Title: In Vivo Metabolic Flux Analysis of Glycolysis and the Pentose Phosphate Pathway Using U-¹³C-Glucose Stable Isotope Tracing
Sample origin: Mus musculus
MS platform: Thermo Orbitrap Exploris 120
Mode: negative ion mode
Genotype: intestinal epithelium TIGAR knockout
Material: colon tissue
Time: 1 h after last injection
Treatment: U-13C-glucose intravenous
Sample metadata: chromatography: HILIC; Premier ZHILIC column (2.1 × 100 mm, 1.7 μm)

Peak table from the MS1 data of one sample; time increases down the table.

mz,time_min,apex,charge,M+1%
193.979,3.30,2.3e5,-,-
198.954,3.30,1.4e6,-,-
142.973,3.30,4.0e5,-,-
195.976,3.30,2.7e5,-,-
838.006,3.31,2.5e5,1,65
129.893,3.31,8.1e5,-,-
319.080,3.31,2.5e5,-,-
275.935,3.32,6.6e5,-,-
74.025,3.32,4.7e5,-,-
91.031,3.32,3.3e5,-,-
338.989,3.33,2.2e5,-,-
158.939,3.33,7.1e5,-,-
259.921,3.33,2.1e5,-,-
146.046,3.34,1.4e6,1,6
128.035,3.34,1.2e6,-,-
116.035,3.34,5.8e5,-,-
313.908,3.35,2.1e5,-,-
131.890,3.35,1.0e6,-,-
302.055,3.35,4.4e5,-,-
96.970,3.35,3.7e5,-,-
182.862,3.35,3.7e5,-,-
258.921,3.36,1.1e6,-,-
149.046,3.36,7.3e5,-,-
278.928,3.36,3.5e5,-,-
297.045,3.36,2.9e5,-,-
343.051,3.36,2.3e5,-,-
146.867,3.36,9.0e5,-,-
312.908,3.36,8.2e5,-,-
144.870,3.36,7.3e5,-,-
314.905,3.36,4.0e5,-,-
154.947,3.36,3.9e5,-,-
176.859,3.36,3.2e5,-,-
148.864,3.36,2.7e5,-,-
241.001,3.36,2.7e5,-,-
311.912,3.36,2.4e5,-,-
239.077,3.36,1.4e6,-,-
184.927,3.36,1.2e6,-,-
129.893,3.36,1.1e6,-,-
99.009,3.36,1.0e6,-,-
96.922,3.36,6.2e5,-,-
306.077,3.36,5.3e5,1,16
166.984,3.36,4.7e5,-,-
87.009,3.36,4.4e5,-,-
300.039,3.36,3.6e5,-,-
78.959,3.36,2.9e5,-,-
179.056,3.36,2.8e5,-,-
300.968,3.36,2.8e5,-,-
147.030,3.36,2.7e5,-,-
232.925,3.37,1.4e6,-,-
142.999,3.37,1.1e6,1,9
208.935,3.37,7.1e5,-,-
101.024,3.37,3.3e5,-,-
244.094,3.37,2.8e5,-,-
192.911,3.37,2.8e5,-,-
336.898,3.37,2.7e5,-,-
210.932,3.37,2.2e5,-,-
402.117,3.37,1.5e6,1,19
159.905,3.37,1.4e6,1,9
200.806,3.37,7.4e5,-,-
197.808,3.37,6.8e5,-,-
170.829,3.37,4.9e5,-,-
195.906,3.37,4.7e5,-,-
198.809,3.37,4.7e5,-,-
284.775,3.37,3.7e5,-,-
286.912,3.37,3.1e5,-,-
176.859,3.37,2.8e5,-,-
150.887,3.37,2.7e5,-,-
236.799,3.37,2.5e5,-,-
196.028,3.37,2.5e5,-,-
212.839,3.37,2.4e5,-,-
257.819,3.37,2.1e5,-,-
135.895,3.38,1.9e6,-,-
116.929,3.38,1.5e6,-,-
129.019,3.38,1.1e6,-,-
111.009,3.38,5.6e5,-,-
268.801,3.38,5.6e5,-,-
173.057,3.38,4.3e5,-,-
202.803,3.38,4.0e5,-,-
270.798,3.38,3.7e5,-,-
210.842,3.38,3.4e5,-,-
152.884,3.38,3.1e5,-,-
266.804,3.38,3.1e5,-,-
286.772,3.38,2.4e5,-,-
208.845,3.38,2.3e5,-,-
282.778,3.38,2.1e5,-,-
94.925,3.38,1.6e6,-,-
99.009,3.38,1.6e6,-,-
191.020,3.38,1.1e6,-,-
153.869,3.38,9.9e5,-,-
132.900,3.38,9.6e5,-,-
170.833,3.38,9.2e5,-,-
189.861,3.38,7.3e5,-,-
82.954,3.38,7.0e5,-,-
186.925,3.38,6.1e5,-,-
112.988,3.38,6.0e5,-,-
71.014,3.38,5.0e5,-,-
144.866,3.38,4.7e5,-,-
172.830,3.38,4.6e5,-,-
293.176,3.38,3.9e5,-,-
191.859,3.38,3.8e5,-,-
